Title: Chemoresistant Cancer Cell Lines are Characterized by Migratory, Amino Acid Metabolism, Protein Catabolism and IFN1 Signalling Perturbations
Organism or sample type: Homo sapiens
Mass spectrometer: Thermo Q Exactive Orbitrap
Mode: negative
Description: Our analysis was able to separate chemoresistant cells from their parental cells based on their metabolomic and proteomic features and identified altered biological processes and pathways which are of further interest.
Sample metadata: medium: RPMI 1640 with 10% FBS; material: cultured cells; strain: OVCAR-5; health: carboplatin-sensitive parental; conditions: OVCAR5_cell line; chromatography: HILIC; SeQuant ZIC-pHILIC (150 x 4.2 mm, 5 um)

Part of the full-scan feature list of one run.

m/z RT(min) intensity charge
913.779 15.79 1.0e6 -
875.731 15.79 9.2e5 -
228.969 15.79 8.9e5 -
695.306 15.79 8.9e5 -
442.890 15.79 7.4e5 -
895.367 15.79 7.3e5 -
948.724 15.79 7.2e5 -
112.040 15.79 6.9e5 -
188.967 15.79 5.6e5 -
303.765 15.79 5.2e5 -
100.997 15.79 4.3e5 -
96.988 15.81 2.3e6 -
970.686 15.81 1.7e6 -
789.779 15.81 1.5e6 -
822.751 15.81 1.5e6 -
202.952 15.81 1.3e6 -
789.402 15.81 1.2e6 -
1003.667 15.81 1.1e6 -
400.813 15.81 9.8e5 -
602.306 15.81 7.7e5 -
717.290 15.81 7.4e5 -
161.976 15.81 7.3e5 -
91.636 15.81 6.7e5 -
188.906 15.81 5.8e5 -
349.390 15.81 4.7e5 -
760.750 15.82 1.9e6 -
588.841 15.82 1.6e6 -
778.788 15.82 1.1e6 -
845.226 15.82 9.1e5 -
829.797 15.82 8.3e5 -
340.945 15.82 6.4e5 -
272.906 15.82 6.3e5 -
230.766 15.82 4.6e5 -
103.410 15.82 4.2e5 -
877.705 15.84 2.1e6 -
886.724 15.84 2.1e6 -
313.917 15.84 1.8e6 -
811.759 15.84 1.8e6 -
767.414 15.84 1.6e6 -
256.926 15.84 1.5e6 -
882.779 15.84 1.2e6 -
928.714 15.84 9.3e5 -
485.351 15.84 9.3e5 -
937.729 15.84 7.9e5 -
140.984 15.84 5.0e5 -
666.280 15.85 1.6e6 -
739.260 15.85 1.3e6 2
772.243 15.85 1.2e6 -
143.991 15.85 1.0e6 -
703.824 15.85 9.0e5 -
680.808 15.85 7.8e5 -
915.752 15.85 7.2e5 -
452.378 15.85 6.6e5 -
124.972 15.85 5.8e5 -
112.744 15.85 4.4e5 -
630.832 15.87 2.4e6 -
723.456 15.87 8.4e5 -
212.999 15.87 5.3e5 -
809.787 15.88 1.4e6 -
357.907 15.88 1.2e6 -
337.897 15.88 4.7e5 -
758.772 15.90 2.2e6 -
165.973 15.90 2.1e6 -
769.770 15.90 2.0e6 -
91.639 15.90 1.7e6 -
906.736 15.90 1.2e6 -
719.262 15.90 1.2e6 -
633.298 15.90 1.2e6 -
474.361 15.90 8.4e5 -
580.814 15.90 7.9e5 -
648.117 15.90 7.9e5 -
1160.629 15.90 7.3e5 -
717.445 15.90 7.1e5 -
878.207 15.90 6.3e5 -
485.853 15.91 1.9e6 -
873.376 15.91 1.3e6 -
207.953 15.91 1.3e6 -
102.990 15.91 1.1e6 -
569.834 15.91 1.0e6 -
241.921 15.91 6.7e5 -
834.117 15.91 5.6e5 -
129.056 15.91 4.2e5 -
527.339 15.93 1.3e6 2
655.289 15.93 1.0e6 -
421.378 15.93 8.0e5 -
752.767 15.93 6.7e5 -
90.028 15.93 4.6e5 -
100.972 15.93 4.4e5 -
100.974 15.93 4.4e5 -
866.715 15.94 1.5e6 -
1142.614 15.94 9.2e5 -
190.018 15.94 8.8e5 -
591.817 15.94 8.6e5 -
335.397 15.94 6.1e5 -
92.067 15.94 4.7e5 -
672.824 15.96 1.7e6 -
727.779 15.96 1.5e6 -
379.888 15.96 1.5e6 -
164.964 15.96 1.2e6 -
146.979 15.96 1.2e6 -
516.352 15.96 1.0e6 -
751.451 15.96 8.1e5 -
788.085 15.96 7.3e5 -
608.850 15.96 5.4e5 -
683.816 15.97 2.5e6 -
580.315 15.97 1.3e6 -
972.678 15.97 1.0e6 -
418.903 15.97 7.6e5 -
633.799 15.97 7.5e5 -
558.343 15.97 7.1e5 -
145.978 15.99 1.8e6 -
754.081 15.99 1.5e6 -
661.832 15.99 1.2e6 -
702.789 15.99 1.2e6 -
208.954 15.99 1.0e6 -
664.307 15.99 7.2e5 -
203.844 15.99 5.8e5 -
296.906 16.00 2.6e6 -
758.780 16.00 2.3e6 -
560.817 16.00 1.2e6 -
661.453 16.00 8.6e5 -
689.451 16.00 8.1e5 -
323.904 16.00 7.5e5 -
759.275 16.00 6.7e5 -
403.660 16.00 6.3e5 -
156.955 16.00 6.0e5 -
253.958 16.00 4.1e5 -
387.693 16.00 4.0e5 -
303.908 16.02 2.4e6 -
780.758 16.02 2.1e6 -
950.689 16.02 1.6e6 -
732.093 16.02 1.5e6 -
390.879 16.02 1.4e6 -
992.686 16.02 1.0e6 -
904.758 16.02 8.4e5 -
290.932 16.02 7.6e5 -
268.909 16.02 6.8e5 -
764.790 16.02 6.6e5 -
432.870 16.02 6.1e5 -
502.886 16.02 5.2e5 -
190.943 16.03 1.9e6 -
188.921 16.03 9.6e5 -
580.816 16.03 6.2e5 -
269.927 16.03 5.3e5 -
251.960 16.03 3.8e5 -
94.980 16.05 2.2e6 -
163.963 16.05 1.5e6 -
162.946 16.05 6.9e5 -
745.816 16.05 5.9e5 -
100.001 16.06 2.4e6 -
163.994 16.06 4.7e5 -
661.774 16.08 1.9e6 -
608.797 16.09 1.8e6 -
597.807 16.09 1.7e6 -
820.720 16.09 8.7e5 -
134.973 16.09 8.1e5 -
670.803 16.09 7.4e5 -
743.795 16.09 6.2e5 -
556.318 16.09 5.0e5 -
140.984 16.09 4.6e5 -
641.774 16.11 2.5e6 -
312.893 16.11 2.3e6 -
502.838 16.11 1.9e6 -
385.868 16.11 1.9e6 -
694.754 16.11 1.6e6 -
533.838 16.11 1.5e6 -
480.855 16.11 1.5e6 -
566.809 16.11 1.1e6 -
419.357 16.11 1.0e6 2
659.811 16.11 8.3e5 -
553.799 16.11 8.2e5 -
688.790 16.11 7.2e5 -
862.715 16.11 5.9e5 -
392.855 16.11 5.7e5 -
648.822 16.11 5.3e5 -
476.863 16.11 4.2e5 -
438.866 16.12 1.3e6 -
767.741 16.12 1.0e6 -
873.707 16.12 9.8e5 -
619.793 16.12 8.4e5 -
226.920 16.12 6.4e5 -
383.862 16.14 2.0e6 1
573.807 16.14 1.4e6 -
776.717 16.14 1.2e6 -
381.841 16.14 1.2e6 -
604.808 16.14 1.1e6 -
467.842 16.14 1.1e6 -
337.864 16.14 9.6e5 -
712.742 16.14 7.7e5 -
646.797 16.14 7.1e5 -
194.946 16.14 6.3e5 -
430.348 16.14 5.4e5 -
201.950 16.14 5.3e5 -
406.345 16.14 4.7e5 -
635.809 16.14 3.8e5 -
353.865 16.14 3.6e5 -
630.783 16.15 2.6e6 -
286.889 16.15 2.3e6 -
290.897 16.15 2.1e6 -
388.838 16.15 2.0e6 -
